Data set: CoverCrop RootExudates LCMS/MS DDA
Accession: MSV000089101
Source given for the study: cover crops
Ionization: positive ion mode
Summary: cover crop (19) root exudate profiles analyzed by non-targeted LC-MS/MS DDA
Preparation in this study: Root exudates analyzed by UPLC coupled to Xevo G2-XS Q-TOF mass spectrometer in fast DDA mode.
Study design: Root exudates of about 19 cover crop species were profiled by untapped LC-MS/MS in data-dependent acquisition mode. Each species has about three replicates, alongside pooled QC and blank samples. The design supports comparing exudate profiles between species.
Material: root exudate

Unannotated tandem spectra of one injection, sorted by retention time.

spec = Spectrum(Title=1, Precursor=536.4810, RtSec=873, peakList=[(83.083,6),(100.107,5),(101.114,5),(121.103,5),(163.146,7),(166.088,5),(179.184,6),(223.127,5),(226.988,5),(267.128,6),(280.264,6),(285.252,8),(298.275,100),(299.280,26),(328.962,5),(406.177,5),(410.253,5),(413.800,5),(415.044,5),(437.204,5),(454.970,5),(491.204,5)])

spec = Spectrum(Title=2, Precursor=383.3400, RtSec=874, peakList=[(93.032,14),(106.074,17),(109.096,17),(131.082,12),(133.105,41),(147.118,12),(163.150,15),(175.148,36),(177.166,15),(219.123,19),(229.205,17),(243.211,15),(258.109,14),(261.254,12),(281.129,12),(294.131,17),(299.244,21),(323.185,13),(327.079,17),(327.100,48),(342.170,20),(383.345,100)])

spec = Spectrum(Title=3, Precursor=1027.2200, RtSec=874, peakList=[(629.934,5),(631.964,3),(660.509,5),(696.607,4),(804.853,4),(808.565,9),(906.072,3),(938.100,3),(946.957,4),(981.303,4),(991.819,5),(1027.205,100)])

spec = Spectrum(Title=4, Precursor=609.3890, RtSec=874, peakList=[(222.040,8),(227.220,8),(237.212,14),(291.140,12),(348.197,8),(355.059,8),(356.057,9),(405.257,10),(527.439,9),(538.362,15),(566.254,9),(568.396,11),(570.373,8),(575.415,10),(607.882,11),(609.397,100)])

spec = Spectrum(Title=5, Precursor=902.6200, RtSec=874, peakList=[(405.412,11),(584.500,13),(599.484,45),(616.589,15),(817.532,14),(820.943,11),(876.545,11),(888.377,100)])

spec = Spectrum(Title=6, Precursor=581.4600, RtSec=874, peakList=[(149.135,18),(215.068,8),(229.048,9),(253.157,7),(272.171,15),(314.009,7),(325.321,9),(328.238,11),(412.116,8),(513.400,9),(554.313,7),(554.339,15),(555.345,7),(563.497,9),(564.563,7),(581.464,100)])

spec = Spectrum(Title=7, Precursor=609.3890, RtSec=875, peakList=[(219.098,79),(316.297,89),(400.271,100),(492.227,82),(529.463,89),(569.378,75),(569.461,75),(574.454,68)])

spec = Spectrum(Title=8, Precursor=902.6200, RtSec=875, peakList=[(111.094,9),(549.904,7),(593.331,6),(603.529,5),(617.480,5),(687.587,7),(715.587,5),(721.413,5),(768.481,5),(779.352,7),(862.958,5),(882.252,8),(882.334,5),(884.910,9),(885.523,6),(902.631,100)])

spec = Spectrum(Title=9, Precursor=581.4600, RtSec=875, peakList=[(115.957,37),(218.054,61),(281.296,49),(282.270,55),(320.293,37),(343.334,78),(399.287,71),(468.397,41),(488.241,69),(499.401,100),(535.490,39),(537.514,39),(541.151,43),(546.435,94),(547.421,41),(554.322,84)])

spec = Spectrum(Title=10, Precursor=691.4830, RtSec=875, peakList=[(175.133,64),(215.144,72),(232.982,50),(249.185,58),(405.172,100),(456.376,56),(467.754,67),(467.807,56),(497.278,58),(518.512,53),(573.440,61),(586.416,78),(607.357,50),(607.495,50),(623.233,75),(629.338,50),(633.520,67),(653.522,50),(663.464,78)])

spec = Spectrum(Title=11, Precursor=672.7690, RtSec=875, peakList=[(133.090,30),(214.947,26),(296.133,100),(297.282,33),(316.067,29),(383.334,21),(385.340,24),(459.288,26),(460.285,22),(526.844,63),(540.809,20),(547.379,34),(563.808,22),(577.365,21),(587.505,27),(590.979,42),(595.073,22),(596.371,40),(613.564,29),(631.596,22)])

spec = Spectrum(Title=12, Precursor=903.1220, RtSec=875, peakList=[(171.070,5),(339.163,6),(499.404,5),(637.405,4),(682.694,10),(751.487,6),(780.470,5),(781.165,5),(803.878,5),(838.434,6),(859.599,6),(863.009,5),(864.652,4),(876.564,6),(879.989,4),(881.918,13),(890.915,4),(903.115,100)])

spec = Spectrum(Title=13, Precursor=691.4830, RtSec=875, peakList=[(69.072,59),(95.083,39),(109.103,45),(169.038,38),(181.091,47),(274.186,59),(306.161,43),(351.230,47),(419.185,67),(437.812,41),(457.356,47),(467.290,39),(467.301,100),(476.735,55),(491.353,53),(509.473,79),(517.627,49),(525.365,91),(526.355,55),(526.858,47),(609.938,39),(679.950,47)])

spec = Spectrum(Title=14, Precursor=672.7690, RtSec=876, peakList=[(107.969,33),(261.191,37),(287.154,50),(294.136,48),(326.182,100),(336.260,54),(343.167,41),(387.293,48),(449.255,72),(459.276,35),(459.295,41),(530.377,33),(545.123,56),(597.671,44),(627.559,41),(638.470,37),(657.423,35),(658.962,33)])

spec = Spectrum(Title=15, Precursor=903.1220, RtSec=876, peakList=[(277.069,2),(299.960,2),(318.300,3),(556.409,2),(652.389,3),(657.064,3),(661.358,2),(679.651,2),(726.576,3),(730.105,8),(738.874,4),(767.182,2),(818.638,3),(903.125,100)])

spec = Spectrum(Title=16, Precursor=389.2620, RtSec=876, peakList=[(117.028,21),(135.028,41),(151.021,22),(153.042,28),(157.100,19),(161.041,57),(163.055,100),(165.074,23),(167.080,18),(169.124,21),(173.029,22),(175.054,20),(189.066,43),(189.079,67),(273.184,30),(281.098,38),(284.763,20),(289.213,25),(297.331,21),(371.285,23)])

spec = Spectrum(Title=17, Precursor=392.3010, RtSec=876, peakList=[(122.107,98),(135.085,100),(149.028,83),(180.077,58),(214.131,40),(221.155,38),(232.218,44),(256.208,54),(349.161,37)])

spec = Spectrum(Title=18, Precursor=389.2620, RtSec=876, peakList=[(83.085,38),(130.074,40),(133.109,57),(139.021,43),(160.999,36),(175.061,100),(177.072,43),(189.077,62),(203.090,81),(207.209,38),(231.108,47),(231.121,45),(235.132,47),(245.085,83),(287.195,38),(301.201,40),(301.217,45),(332.258,57),(348.179,55),(349.259,38),(369.322,45),(389.257,70)])

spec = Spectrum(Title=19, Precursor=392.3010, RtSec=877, peakList=[(163.062,23),(177.072,30),(178.098,36),(191.084,31),(210.145,100),(221.072,30),(259.237,23),(265.180,48),(343.186,23),(353.138,26)])

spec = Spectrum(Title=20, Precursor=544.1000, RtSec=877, peakList=[(112.116,74),(136.090,60),(149.134,42),(152.061,58),(216.189,42),(232.256,42),(239.731,44),(329.815,100),(404.119,47),(477.192,98),(516.278,44),(534.556,56)])

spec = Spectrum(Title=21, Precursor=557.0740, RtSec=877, peakList=[(107.965,15),(121.064,19),(133.091,23),(235.129,15),(262.068,13),(279.097,18),(300.194,13),(308.235,13),(461.147,14),(557.077,100)])

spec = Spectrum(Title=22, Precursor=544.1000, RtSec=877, peakList=[(113.075,56),(305.127,51),(330.213,67),(429.057,49),(441.409,49),(503.399,51),(508.447,60),(516.302,100),(533.967,46)])

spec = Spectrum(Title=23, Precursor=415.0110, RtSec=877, peakList=[(73.051,15),(113.042,5),(141.053,6),(145.995,5),(161.135,5),(188.089,6),(202.081,5),(203.085,5),(225.076,6),(229.100,5),(299.155,6),(321.765,5),(326.969,100),(327.220,10),(327.952,5),(327.975,25),(355.243,5),(395.120,5),(398.999,7),(407.425,5)])

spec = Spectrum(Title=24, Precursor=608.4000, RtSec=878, peakList=[(337.247,83),(360.703,83),(439.741,62),(461.283,88),(461.295,76),(467.293,100),(489.063,69),(527.111,69)])

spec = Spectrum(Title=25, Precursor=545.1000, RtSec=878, peakList=[(168.983,46),(173.136,74),(199.153,100),(209.116,69),(250.261,54),(272.934,72),(302.055,46),(327.288,46),(364.266,74),(454.275,46),(505.422,46),(527.318,85),(535.673,51)])

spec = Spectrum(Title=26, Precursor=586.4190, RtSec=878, peakList=[(328.292,5),(405.292,8),(419.246,5),(455.267,12),(474.317,100),(475.316,29),(476.061,5),(476.322,5),(504.983,10),(530.356,13),(530.381,83),(531.376,9),(531.391,8),(539.464,6),(569.402,6),(586.420,5)])

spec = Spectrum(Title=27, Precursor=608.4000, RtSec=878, peakList=[(88.077,45),(112.075,38),(116.076,45),(189.046,49),(221.116,43),(262.166,38),(289.150,38),(291.216,38),(439.079,40),(469.392,38),(469.410,85),(523.013,79),(531.290,49),(551.929,64),(554.229,51),(580.381,38),(591.482,100),(604.662,47),(608.405,79)])

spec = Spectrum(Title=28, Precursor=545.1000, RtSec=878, peakList=[(167.073,17),(233.162,19),(253.194,17),(259.980,39),(276.126,19),(419.943,19),(474.277,17),(527.158,69),(527.307,100),(535.247,19)])

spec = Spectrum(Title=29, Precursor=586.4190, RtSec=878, peakList=[(54.035,5),(93.065,10),(124.083,8),(133.086,5),(137.143,15),(216.796,5),(234.186,6),(262.108,5),(316.202,5),(367.212,5),(417.323,5),(431.756,6),(474.316,100),(475.325,33),(504.948,6),(530.350,9),(530.377,39),(531.153,5),(531.366,5),(531.393,5),(541.434,5),(586.412,5)])

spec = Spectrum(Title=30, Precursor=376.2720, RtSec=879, peakList=[(137.034,58),(157.098,73),(215.054,61),(215.096,61),(220.111,55),(233.075,58),(235.145,100),(238.155,55),(321.253,61),(341.153,79),(341.824,97),(360.281,67)])

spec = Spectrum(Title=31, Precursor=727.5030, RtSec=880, peakList=[(104.995,12),(242.157,15),(262.173,16),(276.192,11),(304.894,11),(374.288,21),(375.285,9),(387.232,11),(451.502,22),(491.412,12),(560.518,11),(583.256,17),(583.384,10),(589.111,9),(682.495,9),(683.508,10),(686.434,43),(687.479,11),(691.536,9),(700.472,9),(701.424,10),(727.513,100)])

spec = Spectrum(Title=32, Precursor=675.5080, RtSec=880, peakList=[(254.796,2),(291.123,3),(458.213,3),(462.294,2),(463.406,2),(545.244,2),(552.982,2),(603.519,2),(613.593,2),(616.573,2),(675.516,100)])

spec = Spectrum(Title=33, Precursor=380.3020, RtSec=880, peakList=[(124.894,20),(149.056,30),(179.034,23),(201.043,17),(209.078,24),(216.130,23),(221.139,23),(227.079,51),(277.180,22),(279.122,45),(279.159,19),(299.069,19),(341.007,38),(341.024,100),(363.179,19)])

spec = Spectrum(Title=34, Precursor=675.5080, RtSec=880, peakList=[(117.096,100),(277.182,31),(317.042,31),(320.952,28),(357.102,49),(471.858,28),(474.154,28),(551.360,37),(616.487,26),(639.507,26),(649.073,43)])

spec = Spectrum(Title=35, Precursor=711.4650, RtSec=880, peakList=[(71.088,8),(100.112,10),(177.020,12),(255.056,9),(302.087,15),(315.141,9),(318.985,11),(347.194,20),(394.292,8),(445.309,8),(467.337,14),(527.042,9),(543.289,13),(548.561,8),(549.488,8),(568.341,19),(595.452,8),(621.414,8),(624.246,14),(627.488,8),(711.460,100)])

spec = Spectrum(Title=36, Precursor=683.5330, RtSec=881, peakList=[(253.280,3),(285.273,5),(297.279,3),(356.184,3),(413.355,4),(434.219,4),(467.411,4),(503.259,3),(547.135,3),(557.600,3),(583.892,3),(601.311,4),(631.862,3),(642.978,5),(643.466,3),(644.498,5),(666.547,3),(683.535,100)])

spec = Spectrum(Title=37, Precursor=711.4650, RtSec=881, peakList=[(123.114,5),(223.124,7),(267.160,5),(272.173,5),(301.078,5),(369.310,8),(404.127,6),(434.384,5),(456.990,5),(486.286,10),(513.449,5),(550.483,4),(555.426,5),(574.970,7),(603.031,5),(629.675,5),(635.409,5),(649.583,5),(670.438,5),(672.904,5),(675.505,7),(711.470,100)])

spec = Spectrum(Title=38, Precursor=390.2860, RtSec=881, peakList=[(57.067,22),(108.079,20),(141.087,28),(153.035,41),(159.117,25),(163.053,19),(189.077,49),(191.145,24),(203.088,29),(219.123,19),(232.117,21),(246.139,21),(257.199,46),(264.047,19),(265.089,21),(285.101,19),(290.165,21),(373.307,34),(390.283,100)])

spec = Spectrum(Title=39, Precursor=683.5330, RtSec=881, peakList=[(164.150,2),(217.085,2),(318.230,2),(429.082,3),(429.098,2),(445.038,3),(468.036,3),(496.492,2),(531.397,3),(596.497,3),(621.296,4),(642.417,2),(642.457,2),(642.941,8),(683.543,100)])

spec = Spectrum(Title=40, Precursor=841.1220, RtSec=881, peakList=[(135.115,4),(175.133,4),(176.132,5),(271.209,4),(283.983,5),(301.170,5),(379.219,4),(402.070,5),(418.084,5),(571.292,4),(585.372,4),(596.378,5),(601.444,8),(722.498,9),(734.641,5),(841.120,100)])

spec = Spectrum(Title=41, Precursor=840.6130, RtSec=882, peakList=[(113.113,9),(115.079,6),(239.124,7),(512.283,6),(523.485,8),(720.362,6),(731.457,6),(755.731,10),(805.569,16),(833.909,6),(840.613,100)])

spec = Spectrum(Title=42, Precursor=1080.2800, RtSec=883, peakList=[(221.159,30),(225.061,29),(333.024,47),(374.094,44),(502.405,30),(631.886,30),(717.369,45),(895.107,71),(913.474,47),(974.986,100)])

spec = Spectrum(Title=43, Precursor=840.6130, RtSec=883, peakList=[(99.085,3),(117.087,3),(117.096,3),(275.156,9),(350.258,3),(365.191,3),(443.332,4),(469.479,3),(556.359,5),(719.539,3),(767.490,3),(777.617,4),(780.685,3),(798.462,4),(840.623,100)])

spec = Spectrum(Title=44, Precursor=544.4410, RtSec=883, peakList=[(80.059,74),(133.105,62),(216.187,53),(256.221,100),(345.146,76),(345.311,53),(379.765,88),(471.207,74)])

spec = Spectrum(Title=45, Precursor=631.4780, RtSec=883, peakList=[(175.067,10),(175.133,10),(264.264,10),(280.215,14),(292.241,10),(307.925,18),(331.306,11),(336.950,10),(371.235,10),(375.293,10),(375.325,10),(451.171,11),(452.287,11),(518.531,12),(530.959,16),(533.666,12),(586.433,17),(591.577,9),(603.265,18),(605.292,11),(613.527,9),(631.473,100)])

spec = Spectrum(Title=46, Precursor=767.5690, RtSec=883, peakList=[(272.001,6),(276.170,4),(342.360,5),(411.241,4),(415.260,4),(427.128,5),(429.679,5),(460.233,6),(494.349,4),(541.495,4),(663.970,5),(666.503,5),(722.289,6),(723.498,5),(739.539,4),(744.799,6),(767.579,100)])

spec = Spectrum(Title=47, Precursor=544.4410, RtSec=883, peakList=[(189.040,32),(201.175,65),(265.120,40),(266.131,33),(300.121,32),(400.818,44),(439.124,100),(498.352,39),(503.446,32)])

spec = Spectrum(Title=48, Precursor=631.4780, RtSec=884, peakList=[(216.062,83),(264.260,78),(274.904,87),(343.132,78),(478.963,100),(488.383,78),(507.936,78),(517.405,78),(604.421,91)])

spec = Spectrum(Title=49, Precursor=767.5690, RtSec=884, peakList=[(87.044,4),(172.107,7),(210.130,9),(233.145,6),(327.202,4),(371.174,4),(483.168,4),(521.314,4),(546.682,4),(574.390,8),(597.477,4),(637.409,4),(662.511,4),(685.981,7),(711.129,4),(724.543,4),(725.480,5),(725.586,4),(739.341,4),(749.713,4),(767.569,100)])

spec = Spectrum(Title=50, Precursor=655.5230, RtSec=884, peakList=[(141.091,2),(172.125,2),(224.964,2),(311.039,2),(313.708,3),(337.717,2),(350.180,2),(350.269,4),(366.231,2),(386.226,2),(431.279,2),(436.305,2),(439.026,3),(501.419,2),(506.070,3),(546.956,2),(564.386,2),(593.478,2),(615.488,2),(632.427,2),(642.103,2),(655.532,100)])

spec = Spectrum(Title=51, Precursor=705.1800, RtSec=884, peakList=[(183.069,4),(197.090,3),(291.122,2),(314.223,2),(389.090,2),(409.255,2),(454.921,2),(477.322,3),(557.468,2),(573.523,2),(601.392,2),(609.355,3),(623.384,2),(705.190,100)])

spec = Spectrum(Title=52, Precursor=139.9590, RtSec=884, peakList=[(58.025,12),(80.974,26),(98.061,10),(98.981,5),(98.992,6),(100.078,100)])

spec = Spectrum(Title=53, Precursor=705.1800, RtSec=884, peakList=[(97.067,6),(165.103,3),(175.143,4),(189.057,3),(192.920,4),(231.133,4),(238.819,7),(299.092,5),(395.233,3),(409.277,4),(449.224,4),(466.319,5),(483.099,3),(523.459,3),(543.351,6),(549.062,3),(570.971,4),(579.357,3),(579.512,4),(624.947,3),(678.402,4),(705.183,100)])

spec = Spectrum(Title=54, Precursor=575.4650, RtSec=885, peakList=[(315.045,96),(501.422,96),(539.259,75),(549.281,100),(558.325,75),(559.448,75),(565.493,83)])

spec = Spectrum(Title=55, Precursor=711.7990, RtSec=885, peakList=[(227.087,2),(415.498,2),(501.074,2),(512.407,2),(628.971,2),(630.588,3),(706.653,2),(711.807,100)])

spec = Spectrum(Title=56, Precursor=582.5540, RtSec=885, peakList=[(266.262,6),(281.300,39),(282.274,47),(282.284,14),(282.300,6),(282.311,7),(283.274,12),(283.291,11),(299.300,54),(299.314,17),(300.314,29),(325.321,8),(497.379,9),(520.520,9),(537.535,100),(538.529,17),(538.553,29),(541.438,6),(543.555,17),(546.465,6),(554.324,8),(555.339,9)])

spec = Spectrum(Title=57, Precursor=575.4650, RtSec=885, peakList=[(223.048,71),(236.153,68),(405.356,82),(413.286,75),(495.100,82),(558.116,64),(564.566,100)])

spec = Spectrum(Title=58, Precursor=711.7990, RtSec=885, peakList=[(187.155,4),(326.266,3),(346.245,2),(447.305,2),(460.840,5),(470.114,3),(513.277,4),(528.993,3),(564.459,5),(597.373,3),(605.254,3),(612.938,3),(671.495,3),(672.288,4),(711.808,100)])

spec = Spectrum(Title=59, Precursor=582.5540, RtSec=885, peakList=[(207.139,5),(254.244,5),(271.171,6),(271.256,5),(281.294,100),(282.221,5),(282.281,76),(282.297,17),(283.123,5),(283.274,5),(283.283,6),(295.273,7),(299.307,90),(300.314,13),(309.330,18),(310.338,8),(351.048,9),(393.092,6),(537.536,93),(538.531,18),(538.547,21),(555.352,6)])

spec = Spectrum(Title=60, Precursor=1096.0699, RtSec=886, peakList=[(372.874,1),(558.011,1),(559.518,100),(560.506,9),(560.524,23),(561.518,2),(561.552,2),(1055.996,2)])

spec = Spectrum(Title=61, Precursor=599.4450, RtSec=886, peakList=[(89.059,3),(133.088,7),(277.926,3),(281.271,4),(327.100,5),(353.296,4),(365.104,6),(372.223,3),(399.356,4),(415.263,4),(432.165,5),(438.925,6),(467.147,4),(553.248,6),(554.389,3),(555.437,4),(555.514,4),(559.519,100)])

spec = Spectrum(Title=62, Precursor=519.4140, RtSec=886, peakList=[(55.054,36),(136.049,37),(147.064,86),(165.167,43),(194.089,34),(281.295,100),(282.033,57),(283.060,36),(284.103,36),(327.975,36),(333.178,54),(347.311,79),(369.087,32),(415.016,55),(415.042,70),(474.176,36),(478.496,36),(483.482,32),(501.590,32)])

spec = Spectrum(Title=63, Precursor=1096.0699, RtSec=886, peakList=[(443.926,1),(496.180,1),(497.905,1),(559.398,3),(559.473,4),(559.517,100),(559.583,2),(560.521,25)])
